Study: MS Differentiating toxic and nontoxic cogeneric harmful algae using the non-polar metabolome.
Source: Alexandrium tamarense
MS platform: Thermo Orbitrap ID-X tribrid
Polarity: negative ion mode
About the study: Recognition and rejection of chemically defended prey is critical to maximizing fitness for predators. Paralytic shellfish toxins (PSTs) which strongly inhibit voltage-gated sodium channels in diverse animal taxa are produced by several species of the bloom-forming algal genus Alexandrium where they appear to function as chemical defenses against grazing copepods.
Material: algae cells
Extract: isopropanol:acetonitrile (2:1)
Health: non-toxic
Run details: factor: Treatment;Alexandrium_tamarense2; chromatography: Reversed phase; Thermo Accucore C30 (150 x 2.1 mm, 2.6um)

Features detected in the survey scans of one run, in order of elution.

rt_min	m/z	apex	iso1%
3.93	649.577	1.1e6	45
3.93	565.520	1.1e6	-
3.93	679.588	7.8e5	45
3.93	772.558	5.9e5	54
3.93	749.630	5.2e5	60
3.93	607.530	5.1e5	43
3.93	735.615	5.1e5	56
3.93	707.619	5.1e5	-
3.93	577.520	4.9e5	-
3.93	681.603	4.5e5	-
3.93	691.588	4.5e5	52
3.93	579.499	4.4e5	55
3.93	551.469	4.0e5	-
3.93	765.625	3.1e5	50
3.93	793.657	3.0e5	57
3.93	751.646	3.0e5	-
3.93	647.562	2.7e5	46
3.93	720.623	2.7e5	-
3.93	736.493	2.6e5	-
3.93	875.562	2.6e5	48
3.93	752.649	2.3e5	-
3.93	649.541	2.2e5	-
3.93	581.515	2.1e5	-
3.93	567.462	1.9e5	-
3.93	763.610	1.9e5	-
3.93	764.649	1.9e5	-
3.93	717.604	1.8e5	-
3.93	777.625	1.8e5	58
3.93	1276.938	1.8e5	-
3.94	1013.514	1.1e6	54
3.94	609.546	5.0e5	44
3.94	694.607	4.1e5	-
3.94	638.500	4.0e5	45
3.94	651.557	3.9e5	43
3.94	669.450	3.0e5	38
3.94	635.525	2.1e5	42
3.94	653.572	1.8e5	-
3.94	537.526	1.7e5	-
3.94	850.686	1.6e5	-
3.95	674.476	3.9e5	-
3.95	633.582	3.7e5	-
3.95	1203.954	3.0e5	-
3.95	622.460	2.6e5	46
3.95	536.514	2.0e5	-
3.95	665.536	1.8e5	-
3.95	1615.128	1.8e5	106
3.95	1560.026	1.8e5	-
3.95	231.932	1.7e5	-
3.96	1632.072	5.3e5	110
3.96	871.558	3.2e5	50
3.96	1433.002	3.2e5	90
3.97	996.657	6.4e5	66
3.97	883.519	6.1e5	51
3.97	862.626	3.0e5	76
3.97	173.435	2.7e5	-
3.97	1568.096	2.1e5	-
3.98	745.541	4.5e5	58
3.99	651.484	6.8e5	52
3.99	1040.901	4.9e5	66
3.99	1239.971	4.2e5	69
3.99	566.523	4.1e5	-
3.99	1066.918	3.7e5	68
3.99	772.513	2.7e5	-
3.99	750.552	2.5e5	-
3.99	632.438	2.3e5	-
3.99	864.546	1.7e5	77
3.99	786.529	1.6e5	-
3.99	967.508	1.1e6	76
3.99	583.414	5.0e5	32
3.99	771.518	2.8e5	-
3.99	705.531	2.3e5	-
3.99	751.609	2.3e5	-
3.99	807.793	2.2e5	-
3.99	581.478	1.8e5	-
4.00	725.481	1.1e6	45
4.00	158.975	1.0e6	-
4.00	909.580	1.0e6	46
4.00	459.409	7.1e5	29
4.00	712.492	6.0e5	39
4.00	722.639	4.5e5	-
4.00	535.511	4.0e5	-
4.00	721.599	3.3e5	57
4.00	779.641	2.7e5	-
4.00	710.602	2.2e5	-
4.00	635.537	1.8e5	-
4.01	693.604	1.0e6	-
4.01	717.495	6.6e5	52
4.01	985.519	6.6e5	66
4.01	719.620	5.4e5	-
4.01	383.353	5.1e5	27
4.01	790.561	5.0e5	54
4.01	835.569	4.9e5	57
4.01	1054.917	4.6e5	69
4.01	501.396	4.5e5	38
4.01	661.577	4.4e5	51
4.01	681.473	4.0e5	47
4.01	705.604	3.7e5	-
4.01	1105.914	3.3e5	94
4.01	724.484	2.9e5	-
4.01	700.492	2.8e5	-
4.01	631.567	2.8e5	44
4.01	737.630	2.5e5	66
4.01	805.657	2.4e5	-
4.01	815.641	2.3e5	-
4.01	861.683	2.0e5	54
4.01	775.646	2.0e5	65
4.01	679.526	1.9e5	-
4.01	1079.898	1.8e5	-
4.01	851.698	1.8e5	-
4.01	919.882	1.7e5	68
4.02	1173.714	7.8e5	64
4.02	668.493	5.4e5	-
4.02	648.453	4.8e5	-
4.02	553.483	4.7e5	-
4.02	547.511	4.5e5	41
4.02	912.582	3.8e5	46
4.02	536.478	3.3e5	-
4.02	565.483	3.2e5	-
4.02	889.871	2.8e5	43
4.02	715.500	2.8e5	-
4.02	793.693	2.4e5	57
4.02	693.567	2.2e5	-
4.02	708.587	1.8e5	-
4.02	696.623	1.7e5	-
4.03	816.576	8.5e5	48
4.03	699.465	5.3e5	46
4.03	1080.933	4.8e5	71
4.03	655.515	4.4e5	-
4.03	1025.254	4.3e5	77
4.03	665.572	3.3e5	56
4.03	708.623	3.2e5	-
4.03	833.688	2.5e5	-
4.03	655.458	2.3e5	-
4.03	737.594	2.0e5	-
4.03	623.525	2.0e5	-
4.03	780.681	2.0e5	-
4.03	745.672	1.8e5	44
4.03	835.667	1.8e5	-
4.03	836.707	1.7e5	-
4.03	397.369	1.7e5	-
4.03	677.490	1.7e5	-
4.04	741.516	6.9e5	47
4.04	705.640	3.2e5	-
4.04	705.542	3.0e5	41
4.04	552.546	2.6e5	-
4.04	974.968	2.0e5	-
4.05	973.965	1.6e5	-
4.06	1684.113	2.6e5	101
4.07	797.516	6.2e5	24
4.07	1616.113	2.4e5	96
4.07	1451.016	1.7e5	115
4.08	861.502	9.9e5	47
4.08	1610.019	1.8e5	67
4.09	521.459	1.1e6	-
4.09	1593.111	6.5e5	97
4.09	1596.125	2.5e5	-
4.09	1155.930	2.1e5	85
4.09	804.599	1.8e5	-
4.09	653.500	1.7e5	-
4.10	651.593	9.4e5	46
4.10	798.573	4.2e5	55
4.10	697.554	1.8e5	-
4.11	955.508	9.0e5	76
4.11	1531.088	3.7e5	87
4.11	197.808	3.7e5	-
4.11	873.537	2.3e5	57
4.11	199.805	2.0e5	-
4.11	609.510	1.7e5	-
4.11	663.593	1.2e6	49
4.11	465.432	7.4e5	34
4.11	827.547	6.2e5	46
4.11	495.454	5.4e5	-
4.11	637.541	5.0e5	-
4.11	591.535	4.5e5	32
4.11	595.530	4.0e5	47
4.11	663.557	2.9e5	-
4.11	750.634	2.7e5	-
4.11	521.495	2.5e5	-
4.11	1213.903	2.4e5	95
4.11	736.618	2.3e5	-
4.11	609.582	2.3e5	-
4.11	849.683	2.1e5	-
4.11	733.599	2.0e5	42
4.11	971.503	2.0e5	89
4.11	834.691	1.9e5	-
4.11	1480.007	1.8e5	-
4.11	621.509	1.6e5	-
4.12	714.531	1.0e6	56
4.12	745.526	4.0e5	45
4.12	763.646	3.7e5	-
4.12	617.551	3.2e5	-
4.12	553.428	3.0e5	-
4.12	516.428	2.9e5	-
4.12	551.469	2.8e5	56
4.12	713.549	2.3e5	-
4.12	595.494	2.2e5	-
4.13	586.484	9.0e5	39
4.13	195.811	2.1e5	-
4.13	707.489	2.0e5	67
4.14	751.496	3.7e5	-
4.14	721.460	3.2e5	73
4.14	1571.055	2.8e5	113
4.14	578.523	1.9e5	-
4.15	721.635	6.2e5	-
4.15	551.542	5.7e5	-
4.15	623.598	4.4e5	52
4.15	759.518	4.2e5	-
4.15	675.593	2.9e5	-
4.15	887.517	2.5e5	53
4.15	779.677	2.1e5	-
4.15	747.615	1.9e5	-
4.15	817.657	1.9e5	78
4.15	776.686	1.9e5	-
4.15	794.696	1.8e5	-
4.15	665.536	1.8e5	-
4.15	271.171	1.7e5	-
4.15	600.499	1.6e5	-
4.16	825.546	5.7e5	-
4.16	703.624	4.7e5	45
4.16	702.531	4.6e5	60
4.16	708.623	2.4e5	-
4.16	1597.069	2.4e5	-
4.16	622.460	2.3e5	-
4.16	638.544	2.2e5	-
4.16	648.512	1.9e5	-
4.16	609.573	1.8e5	-
4.16	823.667	1.8e5	-
4.17	299.099	3.3e5	-
4.17	567.499	3.1e5	-
4.17	776.532	2.6e5	55
4.17	695.583	2.4e5	-
4.17	812.509	2.1e5	56
4.18	788.524	9.9e5	44
4.18	858.610	6.5e5	53
4.18	890.525	3.8e5	56
4.18	762.508	3.7e5	52
4.18	845.467	2.3e5	57
4.18	1600.078	2.0e5	96
4.18	682.607	1.8e5	-
4.20	932.647	8.2e5	62
4.20	847.558	6.5e5	53
4.20	673.449	2.1e5	-
4.21	469.438	1.1e6	41
4.22	662.477	4.3e5	44
4.22	870.593	2.6e5	-
4.22	425.400	1.9e5	-
4.22	767.532	3.8e5	59
4.22	838.569	3.8e5	59
4.22	775.682	3.0e5	-
4.22	816.576	3.0e5	53
4.22	601.468	2.1e5	-
4.22	724.573	1.9e5	-
4.22	908.611	1.7e5	-
4.23	727.516	1.2e6	50
4.23	701.481	1.1e6	56
4.23	688.477	9.8e5	36
4.23	610.460	6.1e5	34
4.23	734.467	3.8e5	38
4.23	657.473	3.6e5	44
4.23	771.518	3.5e5	-
4.23	779.605	3.2e5	43
4.23	700.484	2.9e5	-
4.23	743.532	2.4e5	43
4.24	945.577	6.6e5	54
4.24	758.579	2.6e5	-
4.24	761.630	2.1e5	-
4.24	649.468	2.0e5	-
4.24	271.171	1.7e5	-
4.25	465.432	7.3e5	43
4.25	674.468	5.5e5	-
4.25	702.503	5.2e5	35
4.25	593.515	5.0e5	43
4.25	1371.988	4.8e5	51
4.25	969.524	4.8e5	73
4.25	705.640	4.7e5	-
4.25	917.544	4.5e5	76
4.25	631.458	3.0e5	-
4.26	832.616	7.8e5	47
4.26	623.536	6.2e5	42
4.26	697.460	5.1e5	49
4.26	383.353	2.0e5	-
4.27	633.582	9.1e5	-
4.27	787.514	5.6e5	-
4.27	821.467	3.9e5	61
4.27	911.520	2.9e5	65
4.27	999.534	2.5e5	-
4.27	789.510	1.8e5	-
4.27	841.599	1.6e5	-
4.28	1369.981	1.1e6	88
4.28	1287.733	2.9e5	77
4.28	789.662	2.6e5	-
4.28	1251.943	2.3e5	67
4.28	949.620	1.9e5	85
4.28	709.635	1.8e5	-
4.28	661.460	1.6e5	-
4.29	627.484	4.5e5	47
4.29	760.522	2.7e5	76
4.29	806.542	2.2e5	-
4.30	565.556	8.4e5	39
4.30	634.586	4.3e5	-
4.30	1121.334	2.4e5	-
4.30	1000.537	2.1e5	-
4.30	637.614	1.6e5	-
4.30	693.542	1.6e5	-
4.31	691.624	4.8e5	-
4.31	1423.053	4.2e5	81
4.31	1065.635	2.0e5	-
4.31	723.651	1.7e5	-
4.32	467.448	9.9e5	30
4.32	1342.026	6.8e5	83
4.32	830.592	5.8e5	44
4.32	777.662	4.7e5	-
4.32	1333.001	3.9e5	97
4.32	1057.533	3.5e5	55
4.32	807.672	3.2e5	-
4.32	690.648	2.9e5	-
4.32	600.499	2.5e5	52
4.32	677.499	2.5e5	-
4.32	227.181	2.2e5	-
4.32	927.636	2.1e5	-
4.32	777.589	2.0e5	-
4.32	933.539	1.8e5	76
4.32	891.767	1.7e5	-
4.32	759.651	1.7e5	56
4.32	231.932	1.7e5	-
4.32	653.600	1.7e5	-
4.32	766.629	1.7e5	-
4.32	745.635	1.7e5	-
4.33	738.496	9.0e5	48
4.33	749.667	4.1e5	-
4.33	689.645	4.0e5	-
4.33	714.508	3.6e5	-
4.33	1272.016	3.3e5	74
4.33	608.534	2.2e5	-
4.33	1260.017	2.1e5	-
4.33	817.693	2.0e5	-
4.33	803.677	1.9e5	-
4.34	823.558	3.7e5	50
4.34	197.808	2.7e5	-
4.34	195.811	1.9e5	-
4.34	951.637	1.7e5	-
4.34	806.484	1.6e5	-
4.34	1383.016	9.5e5	94
4.34	702.531	3.6e5	58
4.34	521.470	1.7e5	-
4.35	632.456	8.9e5	37
4.35	1241.934	3.6e5	92
4.35	713.492	3.6e5	-
4.35	170.833	2.5e5	-
4.35	1421.001	1.8e5	76
4.36	481.463	8.6e5	41
4.36	691.661	4.1e5	-
4.36	550.494	3.8e5	-
4.36	853.563	3.7e5	-
4.36	1009.555	2.1e5	-
4.36	168.836	2.0e5	-
4.36	1498.007	1.7e5	138
4.37	675.568	9.4e5	48
4.37	703.515	2.5e5	-
4.37	483.454	2.2e5	-
4.37	273.187	2.0e5	-
4.38	871.482	1.1e6	67
4.38	743.532	8.8e5	51
4.38	705.531	6.0e5	-
4.38	255.233	3.6e5	-
4.38	749.473	3.5e5	63
4.38	611.453	2.4e5	46
4.38	774.495	2.2e5	62
4.39	1261.020	1.8e5	-
4.40	553.494	4.5e5	35
4.40	692.664	2.1e5	-
4.40	614.498	1.6e5	-
4.41	658.472	9.8e5	42
4.41	721.502	3.2e5	-
4.41	706.534	2.8e5	-
4.41	1197.871	1.8e5	-
4.42	479.448	7.8e5	35
4.42	650.468	7.5e5	28
4.42	537.490	5.1e5	-
4.42	728.547	2.8e5	57
4.42	714.494	2.3e5	-
4.42	821.534	1.6e5	-
4.43	660.501	7.5e5	41
4.43	1099.664	4.5e5	59
4.43	772.522	4.1e5	-
4.43	1355.000	2.9e5	71
4.43	1139.033	2.6e5	105
4.43	997.519	2.1e5	75
4.43	659.505	2.0e5	-
4.43	766.505	1.8e5	-
4.43	1098.966	1.8e5	-
4.44	535.474	9.5e5	34
4.44	1118.934	6.5e5	73
4.44	654.503	2.3e5	-
4.44	1068.955	1.9e5	85
4.44	1183.060	1.7e5	100
4.45	552.465	4.0e5	38
4.45	173.435	3.3e5	-
4.45	636.277	2.1e5	-
4.45	1437.066	1.8e5	97
